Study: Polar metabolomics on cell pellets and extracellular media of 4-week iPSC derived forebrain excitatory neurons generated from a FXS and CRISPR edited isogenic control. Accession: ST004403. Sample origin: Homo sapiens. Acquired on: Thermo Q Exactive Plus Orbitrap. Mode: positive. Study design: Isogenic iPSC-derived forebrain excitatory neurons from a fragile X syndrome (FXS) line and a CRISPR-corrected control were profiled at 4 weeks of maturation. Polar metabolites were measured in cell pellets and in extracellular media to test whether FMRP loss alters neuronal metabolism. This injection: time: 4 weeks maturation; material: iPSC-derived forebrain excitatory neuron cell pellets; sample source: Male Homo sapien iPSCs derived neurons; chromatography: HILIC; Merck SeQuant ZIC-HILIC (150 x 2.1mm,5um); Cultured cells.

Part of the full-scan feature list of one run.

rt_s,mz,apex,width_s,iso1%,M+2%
489,234.077,5.5e5,14,-,-
489,156.072,5.0e5,21,-,-
489,686.097,4.0e5,16,-,-
489,147.088,2.9e5,9,-,-
489,147.121,2.8e5,13,-,-
489,189.123,2.4e5,11,-,-
489,73.790,2.3e5,13,-,-
489,111.069,2.2e5,18,-,-
489,542.068,2.1e5,16,-,-
489,244.166,2.0e5,18,-,-
489,358.164,1.6e5,14,-,-
489,228.232,1.5e5,18,-,-
489,144.102,1.4e5,13,-,-
491,156.070,5.0e5,24,-,-
491,147.085,5.0e5,13,-,-
491,346.047,2.8e5,23,-,-
491,206.104,2.7e5,23,-,-
491,88.048,2.5e5,6,-,-
491,158.084,1.7e5,7,-,-
491,377.185,1.7e5,10,-,-
491,118.065,1.6e5,13,-,-
491,193.133,1.3e5,17,-,-
492,548.171,6.6e5,14,23,-
492,367.066,3.6e5,38,-,-
492,124.059,2.1e5,28,-,-
492,272.172,1.8e5,18,-,-
492,352.124,1.1e5,11,-,-
493,92.037,3.4e5,30,-,-
493,261.144,2.7e5,13,-,-
493,98.072,2.3e5,26,-,-
495,441.176,4.0e5,20,-,-
495,112.076,1.6e5,11,-,-
495,157.097,1.6e5,16,-,-
495,227.175,1.6e5,21,-,-
495,253.023,1.3e5,18,-,-
495,76.076,1.3e5,18,-,-
496,184.058,8.6e5,4,-,-
496,190.071,6.9e5,16,-,-
496,158.154,6.3e5,18,-,-
496,315.143,5.3e5,16,-,-
